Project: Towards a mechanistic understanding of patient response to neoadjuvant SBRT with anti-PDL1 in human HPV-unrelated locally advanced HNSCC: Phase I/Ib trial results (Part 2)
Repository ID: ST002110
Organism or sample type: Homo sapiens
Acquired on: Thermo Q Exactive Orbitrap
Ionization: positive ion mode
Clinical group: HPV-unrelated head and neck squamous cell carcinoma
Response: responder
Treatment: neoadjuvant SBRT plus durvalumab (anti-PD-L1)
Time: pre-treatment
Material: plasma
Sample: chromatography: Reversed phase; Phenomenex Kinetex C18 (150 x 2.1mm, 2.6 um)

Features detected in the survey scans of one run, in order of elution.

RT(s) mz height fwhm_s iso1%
202 108.056 6.8e3 4 -
202 147.066 6.7e3 5 -
202 200.093 6.6e3 5 -
202 165.113 5.1e3 3 -
202 121.063 4.8e3 4 -
202 174.090 4.7e3 4 -
202 150.103 4.1e3 7 -
202 188.093 3.7e3 7 -
202 636.758 3.6e3 13 -
202 741.526 3.3e3 6 -
202 783.067 3.1e3 4 -
202 219.976 2.9e3 13 -
202 98.919 2.9e3 4 -
202 226.951 2.6e3 9 -
202 770.061 2.0e3 6 -
202 274.216 1.9e3 3 -
202 205.108 1.9e3 4 -
202 136.050 1.7e3 4 -
202 258.980 1.6e3 5 -
202 112.112 1.6e3 3 -
202 179.063 1.4e3 3 -
202 212.164 1.3e3 7 -
202 748.526 1.2e3 3 -
203 105.953 5.9e4 18 -
203 90.977 2.8e4 16 -
203 807.571 1.6e4 17 -
203 284.294 1.2e4 3 -
203 236.998 1.1e4 13 -
203 104.107 1.0e4 2 -
203 217.104 8.5e3 21 -
203 838.509 7.7e3 6 -
203 79.990 6.4e3 3 -
203 123.964 5.9e3 17 -
203 172.152 4.2e3 4 -
203 689.558 4.1e3 8 -
203 140.068 3.5e3 8 -
203 119.089 2.9e3 6 -
203 796.075 2.8e3 7 -
203 771.571 2.3e3 7 -
203 227.154 2.3e3 9 -
203 182.022 2.3e3 11 -
203 793.592 2.2e3 3 -
203 261.130 2.0e3 6 -
203 364.357 2.0e3 15 -
203 148.987 1.9e3 10 -
203 814.625 1.8e3 5 -
203 229.199 1.7e3 8 -
203 717.590 1.7e3 12 -
203 172.103 1.4e3 7 -
203 216.986 1.3e3 6 -
203 199.015 1.2e3 4 -
203 163.098 2.8e4 3 -
203 149.082 9.3e3 3 -
203 135.066 7.7e3 4 -
203 165.077 5.3e3 4 -
203 177.077 4.3e3 6 -
203 180.096 3.1e3 7 -
203 224.011 2.7e3 7 -
203 131.082 2.6e3 4 -
203 151.123 1.4e3 2 -
203 198.017 1.3e3 3 -
204 185.007 1.9e3 6 -
204 197.103 2.8e3 14 -
204 185.989 1.7e3 2 -
205 310.310 1.0e5 3 22
205 226.035 2.9e3 21 -
205 112.021 2.5e3 10 -
205 218.978 2.4e3 14 -
205 93.057 2.3e3 20 -
205 109.022 2.3e3 4 -
205 115.095 1.8e3 15 -
205 133.033 1.6e3 6 -
205 70.048 1.3e3 6 -
205 171.943 2.4e3 10 -
205 212.201 2.3e3 9 -
205 121.023 1.8e3 10 -
205 225.138 1.5e3 4 -
205 274.274 1.4e3 4 -
206 71.060 2.2e4 2 -
206 94.052 5.2e3 3 -
206 87.055 5.0e3 3 -
206 482.323 1.6e3 4 -
206 81.045 1.6e5 2 -
206 113.071 1.1e5 2 4
206 140.082 1.0e5 2 -
206 99.055 5.9e4 2 -
206 95.060 4.1e4 2 -
206 163.098 3.4e4 2 -
206 98.071 3.3e4 3 -
206 122.071 2.8e4 2 -
206 74.060 2.4e4 21 -
206 104.107 1.9e4 4 -
206 110.071 1.5e4 2 -
206 84.057 1.1e4 3 -
206 85.076 1.1e4 3 -
206 120.055 1.0e4 2 -
206 152.082 9.6e3 3 -
206 100.039 9.1e3 2 -
206 72.044 7.7e3 2 -
206 76.039 7.5e3 2 -
206 111.092 7.3e3 3 -
206 128.107 5.2e3 23 -
206 141.102 5.0e3 20 -
206 167.093 5.0e3 8 -
206 127.086 4.7e3 2 -
206 155.118 4.4e3 3 -
206 138.102 3.4e3 15 -
206 151.097 3.3e3 4 -
206 112.087 2.8e3 3 -
206 86.060 2.6e3 23 -
206 743.576 2.3e3 9 -
206 252.174 2.3e3 4 -
206 230.140 1.9e3 8 -
206 468.419 1.9e3 11 -
206 129.958 1.8e3 17 -
206 213.142 1.7e3 6 -
206 137.107 1.7e3 7 -
206 182.018 1.3e3 5 -
207 116.070 1.7e3 5 -
207 79.990 5.7e3 4 -
207 130.533 2.6e3 16 -
207 116.082 1.7e3 2 -
207 144.138 1.5e3 4 -
208 638.336 2.4e4 4 37
208 724.258 1.6e4 2 29
208 158.154 5.9e3 16 -
208 155.154 2.5e3 7 -
208 169.977 1.5e3 7 -
208 666.368 1.9e4 4 37
208 621.310 1.8e4 3 32
208 643.292 1.4e4 3 -
209 296.294 2.4e4 3 16
210 336.326 1.3e5 3 24
210 319.299 3.5e3 2 -
210 150.103 3.4e3 7 -
210 104.107 1.3e4 3 -
210 148.112 1.9e3 4 -
210 773.587 1.6e3 4 -
210 793.592 1.5e3 13 -
211 369.351 3.9e4 6 31
211 175.098 5.0e3 3 -
211 368.425 4.4e3 12 -
211 177.077 4.2e3 3 -
211 98.047 3.6e3 7 -
211 744.588 3.0e3 15 -
211 112.063 2.8e3 3 -
211 790.621 2.6e3 16 -
211 206.103 2.4e3 7 -
211 97.063 2.0e3 4 -
211 81.045 1.2e5 6 5
211 113.071 8.1e4 8 5
211 140.082 7.5e4 5 -
211 99.055 4.4e4 4 -
211 163.098 3.3e4 9 7
211 100.063 3.0e4 5 -
211 179.093 2.8e4 6 -
211 98.071 2.3e4 2 -
211 122.071 2.2e4 7 -
211 138.066 1.8e4 4 -
211 136.087 1.8e4 4 -
211 71.060 1.6e4 2 -
211 110.071 1.1e4 8 -
211 84.057 1.0e4 4 -
211 152.082 8.9e3 6 -
211 72.068 8.7e3 9 -
211 120.056 8.5e3 5 -
211 149.082 8.0e3 4 -
211 68.050 6.5e3 10 -
211 100.039 6.0e3 8 -
211 85.076 5.6e3 3 -
211 200.093 5.5e3 3 -
211 96.068 5.2e3 7 -
211 109.076 5.2e3 4 -
211 154.097 4.9e3 4 -
211 126.066 4.1e3 9 -
211 159.076 3.3e3 7 -
211 188.093 3.2e3 7 -
211 82.052 2.5e3 7 -
211 112.020 2.5e3 5 -
211 172.103 2.0e3 13 -
211 121.076 1.1e3 3 -
212 160.074 5.1e3 5 -
212 133.063 2.8e3 22 -
212 177.113 2.3e3 5 -
212 141.066 2.2e3 7 -
212 151.123 1.9e3 8 -
212 212.164 1.7e3 6 -
212 226.159 1.6e3 20 -
213 125.084 2.9e3 15 -
213 818.603 2.4e3 17 -
213 617.474 2.4e3 7 -
213 613.182 2.2e3 5 -
213 182.018 1.4e3 2 -
213 98.096 1.2e3 5 -
213 443.334 2.2e3 12 -
213 137.025 2.0e3 15 -
213 272.258 1.9e3 8 -
213 792.552 1.9e3 7 -
213 820.619 1.7e3 5 -
213 252.195 1.7e3 7 -
213 112.112 1.4e3 4 -
214 299.110 2.6e3 8 -
214 135.117 2.4e3 19 -
214 138.017 1.6e3 3 -
214 70.048 1.3e3 6 -
214 215.126 1.1e3 5 -
215 84.057 1.3e4 7 -
215 143.118 4.7e3 21 -
215 172.956 3.7e3 11 -
215 153.090 3.2e3 7 -
215 79.042 2.0e3 13 -
215 219.976 2.0e3 9 -
215 98.961 1.6e3 6 -
215 610.184 1.4e4 9 60
215 215.983 1.1e4 10 -
215 233.110 5.7e3 25 -
215 750.542 4.7e3 10 -
215 568.427 4.3e3 2 -
215 225.196 4.3e3 14 -
215 111.522 4.3e3 8 -
215 123.092 4.0e3 15 -
215 786.656 3.4e3 12 -
215 224.011 2.9e3 12 -
215 176.953 2.9e3 5 -
215 182.022 2.4e3 7 -
215 727.565 2.4e3 5 -
215 184.112 1.8e3 15 -
216 124.087 2.9e5 44 6
216 118.086 4.6e4 12 -
216 171.149 2.6e4 43 -
216 136.022 2.2e4 42 -
216 125.071 1.4e4 12 -
216 84.044 1.3e4 15 -
216 281.164 1.2e4 17 -
216 213.146 1.0e4 38 -
216 117.066 9.3e3 5 -
216 72.044 7.7e3 4 -
216 139.915 6.8e3 2 -
216 174.957 6.6e3 10 -
216 359.240 5.6e3 2 -
216 76.039 5.4e3 5 -
216 200.070 4.9e3 9 -
216 116.107 4.7e3 13 -
216 90.507 4.2e3 5 -
216 123.055 4.0e3 14 -
216 136.062 3.9e3 6 -
216 199.180 3.7e3 4 -
216 140.991 2.9e3 7 -
216 228.232 2.3e3 34 -
216 364.357 2.2e3 5 -
216 155.154 2.2e3 3 -
216 746.603 2.2e3 5 -
216 106.951 2.1e3 5 -
216 746.508 2.0e3 4 -
216 180.138 1.2e3 5 -
216 429.372 3.0e3 4 -
216 797.586 2.1e3 6 -
216 140.996 2.0e3 10 -
216 224.988 1.7e3 8 -
216 185.989 1.5e3 4 -
216 745.591 1.3e3 3 -
217 217.979 5.8e3 10 -
217 79.021 2.4e3 12 -
217 675.544 1.5e3 3 -
217 536.165 3.7e4 6 45
217 557.094 2.6e4 5 49
217 862.624 5.7e3 4 58
217 884.606 5.4e3 5 -
217 213.983 3.8e3 6 -
217 112.021 3.3e3 6 -
217 550.628 3.2e3 6 -
217 240.232 2.6e3 7 -
217 800.671 2.6e3 8 -
217 157.988 2.0e3 11 -
217 809.648 1.9e3 6 -
217 717.590 1.9e3 6 -
217 340.348 1.8e3 6 -
217 343.285 1.6e3 4 -
217 130.050 1.2e3 4 -
218 99.055 2.1e4 2 -
218 141.983 1.7e4 78 -
218 98.071 1.5e4 2 -
218 71.060 8.8e3 2 -
218 617.475 6.6e3 4 -
218 216.981 5.1e3 10 -
218 187.126 3.2e3 9 -
218 743.575 2.3e3 5 -
218 116.070 1.9e3 7 -
218 133.033 1.8e3 7 -
218 272.258 1.6e3 5 -
218 144.138 1.4e3 7 -
218 595.493 3.4e3 6 -
218 759.637 3.1e3 7 -
218 773.588 2.4e3 6 -
218 178.991 2.3e3 12 -
218 823.543 1.7e3 4 -
218 195.993 1.7e3 11 -
218 254.190 1.6e3 4 -
219 112.519 1.9e3 5 -
219 133.530 2.5e3 9 -
219 133.063 2.4e3 4 -
219 541.120 2.3e3 5 -
219 167.999 1.8e3 12 -
220 240.121 6.8e3 15 -
220 87.092 3.1e3 16 -
220 807.067 2.6e3 7 -
220 86.060 1.9e3 4 -
220 214.180 1.6e3 3 -
220 182.018 1.4e3 6 -
220 81.045 9.3e4 2 -
220 140.082 7.8e4 3 6
220 99.055 3.5e4 3 -
220 98.071 1.8e4 3 -
220 71.060 1.1e4 3 -
220 114.074 3.7e3 5 -
220 153.090 3.4e3 3 -
220 724.526 3.2e3 10 -
220 152.047 2.4e3 4 -
220 159.076 2.3e3 4 -
220 91.006 2.0e3 11 -
221 85.040 2.0e4 3 -
221 124.050 1.3e4 3 -
221 108.055 9.5e3 2 -
221 152.082 9.0e3 5 -
221 135.079 6.9e3 2 -
221 96.056 6.7e3 3 -
221 165.077 5.0e3 2 -
221 636.758 4.7e3 12 -
221 121.063 3.6e3 3 -
221 795.067 3.2e3 10 -
221 151.097 2.8e3 10 -
221 111.055 2.3e3 5 -
221 783.515 2.2e3 6 -
221 112.087 1.9e3 6 -
221 96.064 1.7e3 6 -
221 745.556 1.6e3 5 -
222 88.112 5.3e4 13 -
222 81.045 9.8e4 2 -
222 783.069 3.2e3 8 -
222 746.509 2.5e3 5 -
222 229.141 2.0e3 4 -
222 764.521 1.9e3 4 -
223 104.107 2.1e4 5 -
223 839.512 7.7e3 7 -
223 865.527 5.3e3 6 -
223 866.536 5.1e3 5 69
223 781.052 4.2e3 6 -
223 254.823 4.2e3 4 -
223 896.467 3.6e3 4 -
223 206.952 1.9e3 4 -
223 80.948 3.3e5 6 -
223 74.096 2.7e5 6 4
223 89.068 1.8e5 7 4
223 121.974 1.5e5 6 3
223 82.945 1.0e5 6 -
223 88.112 8.2e4 3 6
223 585.270 6.6e4 3 29
223 138.906 2.8e4 6 -
223 140.903 1.9e4 5 -
223 231.928 1.4e4 4 -
223 198.862 1.3e4 4 -
223 196.865 1.3e4 4 -
223 179.933 1.3e4 6 -
223 88.068 1.1e4 7 -
223 190.902 9.5e3 4 -
223 163.001 9.0e3 5 -
223 181.930 9.0e3 5 -
223 584.262 7.5e3 3 -
223 299.138 7.1e3 3 -
223 111.092 6.5e3 6 -
223 607.252 6.3e3 3 -
223 256.820 5.6e3 3 -
223 106.000 4.9e3 5 -
223 137.948 3.7e3 4 -
223 258.818 3.7e3 3 -
223 142.901 3.5e3 3 -
223 248.860 3.4e3 4 -
223 130.097 3.0e3 3 -
223 687.193 2.8e3 2 -
223 78.031 2.6e3 3 -
224 102.128 2.9e5 5 5
224 132.003 8.6e4 4 -
224 247.166 4.8e4 4 12
224 86.096 3.2e4 4 -
224 148.935 2.3e4 4 -
224 629.234 1.9e4 3 38
224 236.998 1.9e4 7 -
224 148.993 1.8e4 4 -
224 118.122 1.2e4 4 -
224 208.891 1.0e4 4 -
224 130.159 9.0e3 5 -
224 150.932 7.9e3 3 -
224 306.819 7.4e3 3 -
224 116.143 6.3e3 4 -
224 116.082 5.4e3 3 -
224 308.816 5.1e3 3 -
224 248.056 5.0e3 3 -
224 130.095 3.8e3 13 -
224 225.915 3.6e3 3 -
224 264.852 3.5e3 2 -
